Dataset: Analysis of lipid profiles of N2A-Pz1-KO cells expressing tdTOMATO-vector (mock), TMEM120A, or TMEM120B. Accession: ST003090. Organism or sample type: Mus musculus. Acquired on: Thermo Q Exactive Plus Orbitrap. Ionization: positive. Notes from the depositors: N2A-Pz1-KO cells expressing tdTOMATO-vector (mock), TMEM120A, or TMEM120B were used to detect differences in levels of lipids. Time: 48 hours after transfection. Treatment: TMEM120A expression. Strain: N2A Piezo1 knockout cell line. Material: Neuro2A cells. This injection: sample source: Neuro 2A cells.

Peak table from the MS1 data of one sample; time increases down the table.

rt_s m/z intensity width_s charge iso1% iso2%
867 784.6175 1.2e5 3 - - -
867 962.7402 1.1e5 10 - - -
867 728.6028 7.3e4 7 - - -
868 648.6043 2.7e5 11 - - -
868 839.6987 2.2e5 11 - - -
868 616.5637 9.8e4 13 - - -
868 933.6967 8.4e4 6 - - -
868 744.6342 8.0e4 7 - - -
868 876.7036 6.6e5 14 1 60 -
868 835.6647 6.6e5 15 1 48 -
868 832.2391 6.0e5 12 1 72 58
868 598.5397 5.1e5 13 - - -
868 820.6776 1.4e5 12 - - -
868 716.6753 1.3e5 9 - - -
868 681.6859 1.1e5 8 - - -
869 864.6448 6.4e5 15 - - -
869 614.5712 4.9e5 8 - - -
869 625.5587 1.6e5 13 - - -
869 713.6110 1.2e5 8 - - -
869 648.5551 9.3e4 6 - - -
869 658.5971 7.8e4 5 - - -
869 835.2372 1.8e5 11 1 65 -
869 845.0744 1.2e5 5 - - -
869 618.5448 1.1e5 10 - - -
869 568.5659 9.8e4 8 - - -
870 637.5757 2.0e5 10 - - -
870 687.5954 1.9e5 15 - - -
870 794.6420 1.4e5 12 - - -
870 903.7511 1.0e5 12 - - -
870 671.6370 9.5e4 6 - - -
870 907.6816 9.0e4 5 - - -
871 656.6179 3.2e5 9 1 48 -
871 851.6701 2.5e5 11 - - -
871 798.6809 2.4e5 18 - - -
871 960.7616 1.7e5 6 - - -
871 316.3205 1.4e5 22 - - -
871 653.9987 1.3e5 12 - - -
871 653.5592 1.3e5 9 - - -
871 593.5017 1.3e5 8 - - -
871 846.6933 1.1e5 7 - - -
871 642.6026 9.4e4 10 - - -
871 826.6677 6.9e5 11 1 57 14
871 510.4957 4.2e5 10 - - -
871 825.6188 3.7e5 11 - - -
871 624.5554 3.6e5 13 - - -
871 803.6893 3.5e5 8 - - -
871 540.4770 1.7e5 11 - - -
871 1072.5858 1.4e5 10 - - -
871 848.6138 1.4e5 13 - - -
871 934.7453 1.3e5 13 - - -
871 603.5896 1.2e5 9 - - -
871 878.7096 1.2e5 12 - - -
871 409.2367 8.8e4 16 - - -
872 673.6161 6.0e5 12 - - -
872 976.7562 5.5e5 12 - - -
872 865.6485 3.8e5 15 - - -
872 572.5613 2.4e5 9 - - -
872 975.7517 2.2e5 11 - - -
872 712.6077 1.8e5 17 - - -
872 756.6340 1.5e5 20 - - -
872 600.5191 1.3e5 7 - - -
872 442.4250 1.3e5 8 - - -
872 808.6205 1.2e5 9 - - -
872 850.6668 4.9e5 13 - - -
872 776.6055 2.8e5 8 - - -
872 840.7017 1.1e5 11 - - -
872 873.6396 1.1e5 5 - - -
872 730.6908 9.2e4 7 - - -
872 862.6881 7.6e4 6 - - -
873 592.4986 5.3e5 9 - - -
873 824.6156 4.6e5 12 - - -
873 677.5682 4.3e5 9 1 40 -
873 553.5093 2.3e5 8 - - -
873 629.5704 2.2e5 12 - - -
873 804.6473 2.0e5 14 1 67 -
873 670.6334 1.9e5 12 - - -
873 669.5655 1.7e5 12 - - -
873 906.6777 1.5e5 22 - - -
873 655.5862 1.3e5 8 - - -
873 947.7126 9.5e4 3 - - -
873 590.5138 8.9e4 6 - - -
873 554.5218 4.2e5 11 - - -
873 652.5559 4.2e5 10 - - -
873 686.5920 3.7e5 15 - - -
873 696.6494 2.1e5 10 - - -
873 814.6693 1.9e5 8 - - -
873 576.5056 1.0e5 20 - - -
874 628.6017 2.6e5 9 1 53 -
874 890.6613 1.8e5 13 - - -
874 986.7769 1.5e5 13 1 65 -
874 668.5943 1.2e5 11 - - -
874 978.7628 1.2e5 11 - - -
874 430.2583 7.9e4 8 - - -
874 686.5708 4.7e5 12 1 67 -
874 596.5324 2.8e5 9 - - -
874 1002.7719 2.6e5 15 - - -
874 820.6582 2.0e5 11 - - -
874 602.5862 2.0e5 13 - - -
874 716.6030 1.8e5 15 - - -
874 546.5364 1.7e5 8 - - -
874 311.2575 1.5e5 19 - - -
874 649.6319 1.2e5 7 - - -
874 668.6181 1.2e5 8 - - -
874 573.5642 1.0e5 4 - - -
874 799.6845 1.0e5 12 - - -
874 368.2637 7.8e4 4 - - -
875 370.3543 5.6e5 31 - - -
875 784.6211 4.6e5 12 1 61 -
875 682.6335 3.9e5 11 1 46 -
875 535.5081 3.6e5 12 1 41 -
875 827.6984 3.5e5 15 1 51 -
875 981.8209 2.2e5 10 - - -
875 420.3183 1.7e5 118 - - -
875 772.2731 1.7e5 11 1 69 -
875 555.5251 1.5e5 8 - - -
875 609.6006 1.1e5 8 - - -
875 531.5244 1.0e5 10 - - -
875 699.6318 1.3e5 38 - - -
876 906.2581 4.0e5 11 - - -
876 907.2585 3.8e5 10 1 85 40
876 746.6286 1.9e5 9 - - -
876 642.5796 1.2e5 10 - - -
876 921.6970 4.2e5 15 - - -
876 977.7596 3.3e5 13 - - -
876 608.5972 2.7e5 12 - - -
876 762.5894 2.3e5 3 - - -
876 789.6829 2.0e5 2 - - -
876 660.6130 1.5e5 17 - - -
876 650.0044 1.3e5 200 - - -
876 653.6547 1.2e5 14 - - -
876 671.6007 1.2e5 4 - - -
876 697.6528 9.9e4 8 - - -
877 595.5289 6.4e5 12 - - -
877 906.7145 1.2e5 14 - - -
877 810.6346 1.1e5 7 - - -
877 684.2020 1.0e5 9 - - -
877 835.6818 9.9e4 6 - - -
877 664.5765 6.5e5 6 - - -
877 667.5262 4.2e5 12 1 63 -
877 505.5086 1.7e5 21 - - -
877 982.8241 1.3e5 9 - - -
877 536.9570 1.0e5 8 - - -
877 764.6059 9.7e4 9 - - -
877 342.3078 9.5e4 8 - - -
878 856.6776 4.8e5 12 1 53 19
878 850.6312 4.8e5 15 - - -
878 644.5298 3.3e5 12 - - -
878 846.0818 1.9e5 13 1 56 -
878 902.6830 1.5e5 14 - - -
878 704.6390 1.5e5 9 - - -
878 610.6691 1.2e5 4 - - -
878 709.6525 1.2e5 9 - - -
878 622.5479 1.2e5 8 - - -
878 747.6311 9.5e4 7 - - -
878 666.6027 5.0e5 9 1 52 -
878 595.6494 3.5e5 9 1 35 -
878 735.6089 3.3e5 12 - - -
878 593.5972 2.9e5 11 1 44 -
878 520.5084 2.5e5 12 1 37 -
878 834.6776 2.1e5 9 - - -
878 572.5514 1.8e5 8 - - -
878 722.6648 1.2e5 10 - - -
878 565.5183 1.1e5 12 - - -
879 837.6806 6.8e5 11 - - -
879 644.5604 6.3e5 12 1 43 -
879 1003.7753 1.8e5 13 - - -
879 553.6026 1.1e5 6 - - -
879 600.5557 6.1e5 13 1 43 -
879 620.5605 4.8e5 12 1 38 -
879 634.6124 4.1e5 11 - - -
879 851.6346 3.3e5 11 - - -
879 621.5444 2.6e5 13 - - -
879 708.6492 2.0e5 11 - - -
879 869.5997 1.7e5 12 - - -
879 922.6999 1.5e5 14 - - -
879 581.5973 1.2e5 9 - - -
879 732.6492 1.2e5 4 - - -
880 762.6257 5.8e5 11 - - -
880 674.5926 3.5e5 13 - - -
880 609.6650 3.2e5 10 - - -
880 698.6286 2.2e5 40 - - -
880 627.5342 1.3e5 16 - - -
880 654.6024 1.0e5 7 - - -
880 852.6817 3.3e5 20 - - -
880 878.7195 3.2e5 13 1 60 -
880 406.2794 2.3e5 76 - - -
880 794.6845 2.1e5 10 - - -
880 670.5769 1.7e5 9 1 54 -
880 641.5793 1.6e5 10 - - -
881 734.6061 6.1e5 12 - - -
881 506.5292 3.2e5 11 1 47 -
881 635.6161 2.0e5 12 - - -
881 650.5707 1.7e5 16 1 60 -
881 559.5540 1.4e5 10 - - -
881 839.6873 1.0e5 3 - - -
881 969.5935 6.9e5 11 1 48 -
881 688.5866 6.6e5 12 1 60 -
881 552.5140 6.4e5 9 - - -
881 625.6793 4.5e5 10 - - -
881 814.7034 2.7e5 9 - - -
